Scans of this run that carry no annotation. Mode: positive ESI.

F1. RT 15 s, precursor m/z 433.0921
{"mz": [104.991,116.988,143.016,144.023,147.001,161.028,162.038,163.025,173.033,175.027,177.009,182.036,189.012,191.040,200.046,203.052,205.040,219.019,222.952,223.014,223.049,245.049,249.029,250.045,251.045,253.026,265.056,266.062,267.045,268.051,269.057,281.072,305.087,365.106,366.111,367.114], "intensity": [4,4,3,2,4,2,2,4,3,2,5,2,5,3,3,8,6,6,2,2,2,2,3,4,4,4,3,3,48,4,3,4,3,100,13,4]}

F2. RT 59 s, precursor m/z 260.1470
{"mz": [107.086,109.040,118.046,125.096,127.051,135.057,143.107,144.061,151.072,153.071,155.038,162.082,171.087,173.047,180.091,181.055,199.065,217.076,218.080,235.089], "intensity": [4,3,16,9,13,3,5,16,6,4,4,10,100,3,53,3,20,43,2,7]}

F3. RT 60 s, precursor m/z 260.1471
{"mz": [83.050,107.085,109.042,118.047,125.096,127.007,127.052,135.059,142.981,143.108,144.061,145.018,151.068,159.033,162.083,165.027,171.035,171.086,172.089,173.050,177.045,180.091,181.056,182.091,191.060,199.066,200.072,217.077,218.080,235.086], "intensity": [4,6,9,18,16,5,15,5,3,6,14,4,4,4,14,3,3,100,2,6,3,49,4,3,8,24,2,58,8,9]}

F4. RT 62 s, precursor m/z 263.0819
{"mz": [118.046,125.095,127.056,143.107,163.008,171.085,180.095,199.067,217.077,219.072,261.132], "intensity": [6,5,4,8,6,3,3,6,11,4,100]}

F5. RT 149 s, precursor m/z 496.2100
{"mz": [85.029,115.041,133.052,153.055,154.064,167.072,170.059,185.083,186.089,192.083,194.060,195.064,197.082,198.083,207.074,209.080,215.026,219.020,227.097,232.061,251.094,251.131,259.071,261.113,263.098,267.123,268.071,281.110,281.139,283.150,301.062,337.109,340.105,351.072,351.109,403.097], "intensity": [3,4,3,14,7,3,8,100,10,3,6,3,5,3,2,12,4,3,11,3,3,8,6,4,3,9,7,4,3,3,3,10,3,4,3,6]}

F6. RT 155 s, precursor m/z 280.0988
{"mz": [92.050,93.055,95.061,107.062,108.046,109.048,110.061,120.058,122.073,123.080,124.088,125.074,125.091,156.014,157.016,158.010,186.037,204.047,205.050,206.044,213.117,214.121,280.099], "intensity": [32,3,5,2,54,4,6,3,9,3,100,4,9,48,5,2,15,66,6,3,22,4,3]}

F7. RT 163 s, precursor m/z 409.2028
{"mz": [225.113,233.080,261.070,391.135,391.200,392.203,393.205,407.196,409.206], "intensity": [3,4,3,3,100,13,5,14,97]}

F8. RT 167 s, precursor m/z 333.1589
{"mz": [105.035,106.038,149.062,150.065,215.031,241.056,333.158], "intensity": [28,5,100,9,3,3,24]}

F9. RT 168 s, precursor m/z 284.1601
{"mz": [105.034,135.086,149.059,150.987,167.074,189.091,195.109,243.040,265.148,266.151,282.147,284.161], "intensity": [21,13,18,10,53,10,11,10,100,13,20,57]}

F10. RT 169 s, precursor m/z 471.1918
{"mz": [185.049,202.048,233.077,234.092,235.096,259.085,261.113,277.109,283.153,285.070,285.117,441.180,471.194], "intensity": [6,6,6,19,9,5,11,5,9,5,4,5,100]}

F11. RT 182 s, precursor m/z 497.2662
{"mz": [105.036,137.063,233.086,239.127,249.073,251.135,253.144,255.127,257.141,261.115,265.117,265.150,267.163,277.110,283.155,287.087,337.122,453.205,479.167,479.254,480.260,481.262,495.254,497.265], "intensity": [4,5,4,5,11,5,4,5,7,8,4,5,45,4,11,4,6,4,4,46,17,4,24,100]}

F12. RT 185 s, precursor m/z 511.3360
{"mz": [167.072,207.102,217.080,227.131,233.076,235.086,265.148,266.149,267.163,268.165,277.084,283.159,299.093,305.112,305.150,307.159,309.140,310.144,315.118,337.115,509.257], "intensity": [4,3,3,6,9,7,24,5,100,10,4,3,3,3,4,15,19,6,4,7,5]}

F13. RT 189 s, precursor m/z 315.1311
{"mz": [105.036,149.063,150.067,151.044,211.081,237.097], "intensity": [40,100,11,2,9,2]}

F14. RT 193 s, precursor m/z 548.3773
{"mz": [133.089,181.052,233.087,247.101,261.117,267.164,275.092,291.132,299.156,307.159,309.175,319.126,321.141,323.154,325.178,337.063,337.114,338.118,339.117,401.170,503.319,548.374], "intensity": [5,2,13,3,2,4,3,3,2,8,3,3,2,6,2,2,100,15,2,3,2,4]}

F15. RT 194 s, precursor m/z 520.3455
{"mz": [87.046,89.062,131.076,133.089,134.095,151.045,177.116,178.121,219.108,221.143,233.076,245.077,247.103,261.117,265.150,267.163,279.128,281.140,283.160,293.144,307.160,308.108,309.190,337.113,503.326,504.311], "intensity": [9,61,9,100,11,6,33,6,7,11,6,6,5,18,19,10,6,9,19,9,8,6,6,17,23,8]}

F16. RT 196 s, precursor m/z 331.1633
{"mz": [105.035,121.070,129.074,131.053,137.063,149.064,150.067,151.050,151.077,157.070,161.062,163.080,165.069,167.087,189.095,193.106,195.088,211.085,221.065,221.105,222.105,223.082,224.089,225.098,227.114,238.067,240.081,249.093,253.093,253.130,255.108,266.103,267.106,269.089,272.112,285.116], "intensity": [20,4,4,4,25,100,10,5,15,6,5,8,5,6,6,7,10,7,8,8,6,8,7,9,15,4,4,4,10,12,6,4,11,5,7,6]}

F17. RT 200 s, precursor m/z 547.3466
{"mz": [89.062,133.089,134.093,149.065,167.073,177.117,233.085,245.081,249.118,261.118,263.087,267.166,268.166,299.092,301.108,301.144,305.143,307.099,307.158,319.117,329.141,335.061,337.115,338.119,339.121,545.212], "intensity": [27,28,7,5,5,11,14,9,8,5,7,61,11,6,10,12,11,5,32,18,5,5,100,23,6,8]}

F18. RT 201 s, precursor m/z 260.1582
{"mz": [95.051,105.036,105.073,109.103,123.083,125.099,133.106,139.119,151.115,160.067,169.129,172.067,173.073,186.082,188.059,189.070,191.148,199.088,205.079,215.029,242.145,260.159], "intensity": [3,4,3,7,8,3,3,3,9,38,3,42,12,6,6,20,5,2,2,7,5,100]}

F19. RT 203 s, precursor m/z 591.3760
{"mz": [89.061,131.076,133.090,134.092,177.117,209.084,221.148,247.091,265.181,267.163,268.168,275.102,291.126,301.141,303.145,325.200,337.117,346.126,349.172,351.188,365.150], "intensity": [64,8,100,8,36,6,7,7,6,44,9,11,6,16,7,5,13,15,13,16,9]}

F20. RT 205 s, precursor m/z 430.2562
{"mz": [81.061,84.081,99.047,102.094,115.040,123.120,149.066,159.069,160.076,176.100,181.055,216.080,216.130,217.132,223.139,227.068,229.083,231.089,233.085,242.145,245.077,247.091,263.091,265.109,283.133,285.112,298.213,301.145,302.140,319.117,427.280,430.257], "intensity": [3,2,6,5,9,18,3,32,4,2,4,4,100,12,3,3,5,2,6,7,5,4,3,3,4,4,3,11,3,3,4,12]}

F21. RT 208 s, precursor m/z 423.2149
{"mz": [123.047,131.053,152.050,161.063,163.078,167.076,168.079,173.065,181.093,193.093,194.094,205.093,207.109,219.109,233.083,233.124,237.120,263.115,421.196,421.232,423.219], "intensity": [2,5,3,4,7,100,11,2,4,14,3,3,4,2,2,4,2,3,3,2,5]}

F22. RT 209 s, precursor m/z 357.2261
{"mz": [81.072,84.085,95.089,99.045,102.094,105.037,115.040,123.046,123.120,143.098,145.055,156.106,159.070,163.081,191.111,202.114,203.114,216.131,217.135,227.068,228.136,242.146,245.077,245.157,250.164,263.089,324.226,355.179], "intensity": [6,10,6,14,6,13,14,5,36,56,24,6,34,21,5,59,11,100,12,5,9,10,9,11,11,10,11,7]}

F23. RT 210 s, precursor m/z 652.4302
{"mz": [89.061,90.066,131.073,133.089,134.095,167.076,173.066,175.104,177.118,205.099,221.145,245.078,263.087,285.141,307.163,309.174,323.153,337.116,337.176,338.121,339.119,341.206,351.193,353.203,367.222,393.202,409.172,415.183,461.227,463.184,465.193,466.196,467.204,469.226,635.403], "intensity": [9,2,4,20,2,2,2,3,10,2,3,3,4,3,8,3,2,100,2,25,4,3,4,2,5,6,2,2,2,2,15,5,5,35,8]}

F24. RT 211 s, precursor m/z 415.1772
{"mz": [145.069,167.075,173.066,189.050,190.069,205.092,209.056,217.092,227.066,228.070,245.078,246.082,263.089,264.093,281.102,315.094,330.119,413.191,415.178], "intensity": [3,5,8,4,4,7,8,5,33,3,91,9,100,12,6,2,2,2,8]}

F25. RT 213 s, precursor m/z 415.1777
{"mz": [137.097,145.069,149.068,171.040,173.066,189.050,193.168,205.092,207.064,209.054,211.181,217.097,219.102,227.067,228.075,233.087,245.078,246.079,247.081,249.095,261.055,263.089,264.094,265.099,281.099,299.124,330.121,415.179], "intensity": [4,5,2,2,11,6,2,7,3,6,2,6,4,26,5,3,100,14,3,2,3,99,13,4,7,2,3,3]}

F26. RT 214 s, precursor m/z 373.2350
{"mz": [81.072,83.050,85.029,95.089,105.073,107.089,109.067,109.105,110.107,111.083,119.088,121.106,123.085,123.121,125.099,127.042,133.105,135.121,136.124,137.100,138.106,139.116,149.067,149.138,151.118,151.153,152.158,153.133,165.168,175.154,176.155,193.165,194.169,211.135,211.177,212.179], "intensity": [4,5,3,14,3,12,11,78,5,3,17,8,16,12,4,3,22,100,11,40,4,7,4,15,22,40,3,14,10,51,4,96,12,3,89,10]}

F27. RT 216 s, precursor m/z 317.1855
{"mz": [105.036,106.039,107.052,108.056,121.068,133.069,134.073,145.070,146.075,147.086,149.064,150.068,161.102,187.120], "intensity": [21,2,100,9,3,31,3,8,2,12,66,6,4,9]}

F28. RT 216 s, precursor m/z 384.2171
{"mz": [89.063,105.037,107.052,119.089,133.093,140.072,144.083,189.048,211.102,245.081,251.090,263.085,277.107,365.208,381.233,381.715,382.220,384.219], "intensity": [7,6,8,6,13,7,11,7,8,13,6,15,13,9,7,17,16,100]}

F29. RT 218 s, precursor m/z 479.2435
{"mz": [107.052,108.057,131.052,133.069,134.075,145.070,147.085,149.065,159.085,161.100,173.067,175.084,187.118,188.121,199.084,203.074,215.080,225.158,233.087,233.121,263.084,265.153,266.154,267.133,267.168,268.169,281.163,299.176,381.202,479.239], "intensity": [100,12,7,30,5,7,28,10,5,6,9,5,56,10,7,5,8,7,20,5,5,13,7,9,38,10,24,5,5,8]}

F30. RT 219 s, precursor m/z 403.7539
{"mz": [89.063,133.090,134.093,149.063,161.066,174.080,177.116,189.049,194.124,196.094,205.096,207.062,215.034,218.086,218.107,233.082,240.120,249.125,251.087,252.094,268.104,271.147,277.103,284.144,303.121,321.128,359.187,370.138,381.211,381.710], "intensity": [60,100,19,35,21,20,43,26,19,20,23,25,18,22,25,33,37,25,77,20,17,21,40,21,25,28,19,33,56,30]}

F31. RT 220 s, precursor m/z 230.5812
{"mz": [56.967,77.040,95.052,100.994,105.037,106.040,117.004,119.006,137.016,145.023,149.065,150.069,160.997,163.034,179.009,180.012,181.045,197.020,198.024,215.031,216.035,217.031], "intensity": [3,5,9,2,92,9,3,3,2,3,59,9,15,8,32,2,4,60,6,100,9,2]}

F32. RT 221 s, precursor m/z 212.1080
{"mz": [77.041,95.052,105.037,106.041,149.065,150.069], "intensity": [5,9,100,10,60,7]}

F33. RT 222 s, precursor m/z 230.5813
{"mz": [56.967,77.041,95.052,100.995,105.037,106.041,117.006,119.005,137.016,145.021,149.066,150.069,160.997,163.034,179.009,180.013,181.047,197.020,198.024,215.032,216.034,217.034,219.023], "intensity": [3,5,11,2,100,13,3,4,2,4,64,10,14,7,34,4,5,66,5,98,9,2,2]}

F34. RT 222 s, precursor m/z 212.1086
{"mz": [77.041,95.052,105.037,106.041,149.065,150.069], "intensity": [5,9,100,10,58,7]}

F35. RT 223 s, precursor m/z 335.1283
{"mz": [95.052,105.037,106.041,145.022,149.065,160.998,163.034,179.009,181.046,197.020,198.024,207.063,215.032,216.035,225.074,230.080,231.082,233.042,249.053,267.065,268.069,285.076,286.080], "intensity": [3,69,5,7,19,7,18,20,12,33,3,12,58,4,8,100,5,3,6,30,4,48,6]}

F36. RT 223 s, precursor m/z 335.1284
{"mz": [95.052,105.037,106.041,145.022,149.066,150.069,160.998,163.034,179.009,181.046,197.020,198.024,207.063,215.032,216.034,225.074,230.079,231.082,232.077,233.042,249.055,267.065,268.068,285.076,286.081], "intensity": [3,76,5,7,18,3,8,20,22,14,35,3,14,62,4,10,100,4,2,4,6,31,4,49,6]}

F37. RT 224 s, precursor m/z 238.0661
{"mz": [95.053,105.037,106.038,109.071,132.977,133.061,149.066,150.991,151.993,163.081,169.001,194.979,195.019,197.020,212.994,221.002], "intensity": [17,100,6,4,5,4,39,54,12,5,36,5,9,6,19,4]}

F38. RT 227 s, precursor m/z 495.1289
{"mz": [105.038,149.065,151.044,153.063,160.996,163.033,179.007,181.057,185.089,197.020,215.031,224.056,233.090,249.054,251.170,267.065,268.067,273.115,279.151,283.035,283.096,283.162,285.076,286.080,287.128,297.165,301.108,302.116,303.044,303.094,304.042,305.040,319.119,320.127,493.193,493.284], "intensity": [4,4,16,5,5,4,14,13,6,26,51,3,6,9,4,68,7,3,7,5,13,5,100,12,5,4,72,10,44,3,8,12,23,5,5,4]}

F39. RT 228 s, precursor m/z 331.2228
{"mz": [95.051,105.037,106.040,107.088,119.087,125.099,145.023,149.066,150.070,153.098,160.998,163.034,173.104,179.008,181.045,197.021,199.053,207.062,215.032,225.071,230.079,249.052,267.065,285.078,286.079,329.209,331.223], "intensity": [4,56,3,2,2,2,7,100,11,3,7,13,2,11,10,22,2,4,43,4,33,3,14,22,2,9,97]}

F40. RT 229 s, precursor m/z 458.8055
{"mz": [80.057,87.045,89.062,102.071,124.084,131.074,133.090,144.081,149.069,155.107,177.097,177.118,179.011,181.047,197.021,215.031,229.085,230.072,232.080,233.087,233.127,234.092,247.069,247.097,249.117,249.155,251.172,252.175,253.149,263.092,267.065,268.067,283.135,285.078,456.255,457.253], "intensity": [5,3,30,11,5,3,26,8,3,4,4,10,4,3,6,12,5,3,4,66,3,5,6,5,6,14,100,13,4,3,5,4,3,5,6,8]}

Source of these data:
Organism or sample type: Homo sapiens
MS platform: maXis
Preparation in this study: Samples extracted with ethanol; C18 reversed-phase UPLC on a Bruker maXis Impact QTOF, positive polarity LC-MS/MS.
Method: C18 RP-UPLC maXis Impact positive mode
Clinical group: healthy late preterm infant
Material: skin swab
Accession: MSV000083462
